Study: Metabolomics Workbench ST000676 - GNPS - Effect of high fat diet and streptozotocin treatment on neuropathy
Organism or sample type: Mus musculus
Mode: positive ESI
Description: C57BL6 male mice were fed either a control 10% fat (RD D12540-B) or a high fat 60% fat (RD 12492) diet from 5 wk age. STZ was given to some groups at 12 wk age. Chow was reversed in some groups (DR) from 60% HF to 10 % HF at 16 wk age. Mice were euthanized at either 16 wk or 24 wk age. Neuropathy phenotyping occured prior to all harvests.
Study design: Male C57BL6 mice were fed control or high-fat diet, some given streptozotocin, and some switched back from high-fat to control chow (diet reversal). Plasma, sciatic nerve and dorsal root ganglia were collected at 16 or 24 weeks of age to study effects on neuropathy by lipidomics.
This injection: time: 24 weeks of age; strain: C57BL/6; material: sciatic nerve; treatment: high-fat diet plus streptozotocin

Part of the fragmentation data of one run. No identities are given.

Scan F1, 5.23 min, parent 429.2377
mz	I
59.062	1.8
62.061	1.7
343.119	1.6
362.348	1.6
379.340	1.6
383.328	21.9
384.381	43.6
412.388	4.4
429.238	100.0

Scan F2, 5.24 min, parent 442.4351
mz	I
59.062	43.7
88.112	4.0
102.125	2.3
175.133	1.3
313.109	1.8
384.288	2.0
407.245	5.4
407.285	2.0
407.399	2.0
425.317	2.1
425.378	2.1
425.405	4.1
442.437	100.0

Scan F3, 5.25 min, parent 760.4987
mz	I
184.072	32.6
575.503	100.0
619.466	6.8

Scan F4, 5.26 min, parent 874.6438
mz	I
575.504	26.0
577.517	13.8
601.517	18.2
603.541	6.3
689.638	89.5
874.650	100.0

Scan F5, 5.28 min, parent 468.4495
mz	I
59.063	100.0
133.081	19.1
177.107	21.7
180.176	10.0
283.173	49.6
380.390	5.8
433.398	21.6
433.422	6.2
451.341	6.3
451.354	23.6
451.386	20.5
451.406	14.2
451.414	12.2

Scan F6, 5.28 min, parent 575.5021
mz	I
55.058	0.7
81.068	0.8
149.022	12.0
149.135	0.6
150.029	5.1
205.084	7.7
206.086	6.2
239.241	1.2
263.246	0.6
279.159	19.4
280.162	19.8
296.187	0.7
297.185	0.9
557.445	0.6
557.467	1.8
575.502	100.0

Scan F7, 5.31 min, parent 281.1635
mz	I
121.029	3.7
149.023	60.5
150.026	79.3
151.027	100.0
205.080	3.6
206.089	9.5
207.092	18.7
281.165	31.1

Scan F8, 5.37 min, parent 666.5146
mz	I
184.072	4.8
590.453	4.3
608.464	100.0
621.344	65.1
666.513	23.6

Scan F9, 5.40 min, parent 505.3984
mz	I
59.063	33.1
392.277	1.4
432.258	15.7
445.381	4.4
487.450	6.1
488.342	4.6
505.402	100.0

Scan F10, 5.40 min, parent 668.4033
mz	I
159.078	7.9
215.142	8.3
231.079	4.9
253.120	9.8
309.189	3.5
539.251	12.7
595.316	55.8
609.461	5.9
610.471	29.1
622.344	3.4
623.349	26.3
627.340	3.2
651.381	100.0
668.408	34.1

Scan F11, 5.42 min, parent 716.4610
mz	I
162.956	2.1
184.071	3.0
337.267	1.1
443.257	0.7
443.274	1.2
495.446	0.9
497.373	2.2
497.413	0.8
524.510	0.6
533.383	0.6
573.488	18.4
575.518	0.6
601.522	4.2
631.449	1.1
657.376	8.4
657.402	4.6
667.464	0.6
675.351	0.8
698.544	1.4
699.420	0.6
699.507	4.1
707.574	1.3
708.559	0.7
716.459	100.0

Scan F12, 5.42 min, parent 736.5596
mz	I
184.073	15.3
595.471	5.1
678.506	100.0

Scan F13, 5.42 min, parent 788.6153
mz	I
184.073	8.3
599.503	13.5
601.519	10.8
602.521	16.7
603.526	100.0
788.608	59.6

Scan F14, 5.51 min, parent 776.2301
mz	I
184.072	1.2
221.083	1.1
223.062	4.2
266.998	2.9
281.050	10.1
297.082	3.8
341.019	8.6
355.069	23.7
371.100	29.8
389.111	2.0
415.034	1.2
415.055	1.2
429.087	12.1
445.119	15.7
503.107	8.5
519.142	3.7
593.454	2.7
717.437	1.7
741.195	12.2
776.228	100.0

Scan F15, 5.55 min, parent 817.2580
mz	I
59.062	7.0
59.072	2.6
179.105	23.3
184.071	10.2
185.077	7.0
217.160	2.5
219.174	53.9
346.182	7.1
470.226	9.3
576.278	2.0
582.341	6.2
632.333	32.2
632.559	15.0
636.585	8.6
637.569	10.8
637.591	6.5
637.629	8.6
654.602	17.5
674.506	8.9
674.532	4.4
674.576	8.9
688.388	21.3
726.493	4.6
757.424	4.7
758.413	7.1
758.440	7.1
800.489	4.8
800.515	21.0
800.559	9.7
817.269	100.0

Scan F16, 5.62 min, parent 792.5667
mz	I
184.072	3.8
339.289	39.2
341.302	1.4
385.271	2.8
601.519	1.6
603.539	1.9
605.551	1.2
607.558	4.8
649.522	13.6
651.536	2.2
704.509	1.6
705.527	13.3
710.596	1.5
712.584	2.2
712.617	2.3
734.548	1.3
757.531	2.3
774.587	1.2
775.550	11.8
792.557	100.0

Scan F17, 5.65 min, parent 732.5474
mz	I
184.073	14.4
185.076	1.4
285.241	3.2
313.271	1.8
339.286	0.6
535.506	10.6
553.518	6.7
591.499	1.7
732.552	100.0

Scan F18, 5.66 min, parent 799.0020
mz	I
149.022	4.5
264.265	4.1
327.290	15.8
381.298	3.3
391.283	46.2
392.279	5.0
467.386	3.6
600.603	4.1
613.515	100.0
614.520	37.3
614.552	4.2
618.581	20.9
683.583	4.4
739.471	6.9
741.535	11.5
780.633	21.3
780.662	3.5

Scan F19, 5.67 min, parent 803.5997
mz	I
219.174	100.0
220.178	84.2
221.180	24.7
730.467	6.3
786.532	41.7

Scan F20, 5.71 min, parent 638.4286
mz	I
335.175	3.8
453.125	5.2
509.183	19.8
565.248	15.1
621.309	100.0
638.433	8.9

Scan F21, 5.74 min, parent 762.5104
mz	I
184.072	2.9
335.257	2.3
577.517	69.4
621.487	63.1
704.522	6.3
762.514	100.0

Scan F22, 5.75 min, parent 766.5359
mz	I
184.073	2.3
577.515	55.7
623.498	49.0
625.518	8.0
749.519	14.6
766.544	100.0

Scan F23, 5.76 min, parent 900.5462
mz	I
531.219	1.8
599.490	0.6
601.518	11.6
603.531	6.2
623.511	1.4
715.643	0.6
717.492	7.6
813.482	1.1
840.467	0.8
841.477	10.8
883.565	0.8
883.772	1.7
883.811	0.9
900.549	100.0

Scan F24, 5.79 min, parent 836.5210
mz	I
651.533	100.0
695.502	50.8
836.533	91.3

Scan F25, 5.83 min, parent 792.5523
mz	I
184.073	9.4
339.290	0.8
603.533	3.0
604.538	1.7
605.537	11.6
606.547	6.5
607.546	23.3
649.515	23.0
734.578	1.5
775.535	4.3
792.553	100.0

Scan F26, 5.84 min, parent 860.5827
mz	I
207.995	7.0
264.046	3.3
600.564	7.9
640.613	4.8
653.560	4.3
675.529	100.0
675.632	14.4
762.625	33.4
780.643	6.5
842.563	3.1

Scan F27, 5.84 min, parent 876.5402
mz	I
575.500	5.5
576.503	5.7
577.512	69.2
578.527	3.5
579.530	4.9
599.539	15.2
602.520	3.1
603.532	42.1
604.539	10.0
677.554	3.2
691.650	19.4
693.481	7.2
789.551	6.3
817.486	7.6
859.571	5.6
876.545	100.0

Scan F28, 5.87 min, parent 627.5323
mz	I
119.087	0.7
203.181	1.8
267.268	1.0
269.227	1.4
341.305	22.1
395.315	1.8
420.385	1.7
497.413	13.6
609.465	6.1
625.537	1.8
627.533	100.0

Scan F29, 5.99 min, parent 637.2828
mz	I
184.073	15.0
185.076	2.8
393.067	0.6
449.133	3.4
581.240	1.0
619.469	0.8
619.500	1.0
637.287	100.0

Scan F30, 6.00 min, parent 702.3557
mz	I
184.072	100.0
185.076	9.2
282.279	6.9
308.293	13.1
313.274	5.5
339.290	16.1
364.259	8.0
390.282	3.0
419.257	3.4
446.300	4.5
522.512	5.4
561.487	64.3
576.509	4.0
604.540	9.7
684.567	16.6
685.546	3.9

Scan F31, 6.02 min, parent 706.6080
mz	I
125.000	4.6
184.073	100.0
185.076	24.9
186.077	19.7
187.080	3.2
577.518	5.1
688.573	3.2
704.291	7.8

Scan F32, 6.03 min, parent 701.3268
mz	I
184.074	51.4
264.269	21.6
265.274	13.3
282.282	4.1
283.283	4.6
503.499	9.1
520.510	14.2
521.508	34.0
538.512	3.5
539.527	10.4
560.472	4.9
575.507	3.5
603.534	17.5
682.556	9.2
683.561	100.0

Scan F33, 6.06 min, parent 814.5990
mz	I
341.305	3.2
342.310	4.0
627.535	11.5
628.539	15.5
629.545	100.0
673.520	10.8

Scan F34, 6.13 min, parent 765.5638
mz	I
184.073	12.5
623.499	5.0
624.505	58.6
706.534	10.3
707.539	100.0

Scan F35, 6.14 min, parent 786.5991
mz	I
184.074	11.1
601.514	63.5
645.488	8.0
669.445	2.8
728.518	8.0
743.464	3.0
786.590	100.0

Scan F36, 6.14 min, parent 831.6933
mz	I
184.073	28.4
185.076	2.6
219.175	1.4
313.280	1.2
537.521	2.4
555.532	2.5
651.643	1.1
734.615	2.4
744.554	1.1
813.672	1.9
814.580	2.7
831.687	100.0

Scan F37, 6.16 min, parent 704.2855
mz	I
184.073	100.0
185.075	11.3
282.278	3.6
686.573	4.8

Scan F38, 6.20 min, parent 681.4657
mz	I
119.086	20.0
184.070	1.2
509.183	1.6
561.378	0.9
561.403	1.0
565.239	0.8
621.305	3.6
621.333	1.3
664.456	2.4
664.484	0.9
679.394	0.7
681.471	100.0

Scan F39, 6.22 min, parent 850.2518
mz	I
184.075	8.2
223.060	1.9
267.000	4.0
281.055	6.2
297.082	2.8
341.016	4.9
355.071	27.0
371.101	24.1
415.032	2.6
429.088	14.4
445.118	14.4
503.109	5.0
575.511	1.6
576.514	2.1
577.132	3.2
577.505	3.8
577.530	2.5
587.555	2.4
590.546	4.7
590.581	2.3
608.586	2.0
651.534	7.0
665.543	36.6
665.603	2.7
679.471	1.8
706.540	2.3
732.558	54.5
733.555	2.0
754.531	1.9
763.450	9.2
770.667	2.2
790.507	2.5
792.558	3.6
806.557	3.4
815.214	16.4
850.250	100.0

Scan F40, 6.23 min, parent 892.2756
mz	I
613.551	17.6
614.560	49.8
615.561	75.3
705.584	10.8
706.582	46.1
707.588	100.0
792.652	3.5
806.564	4.4
807.575	8.4
833.574	4.1
834.589	7.1
874.569	6.9
875.588	54.6
892.270	4.8
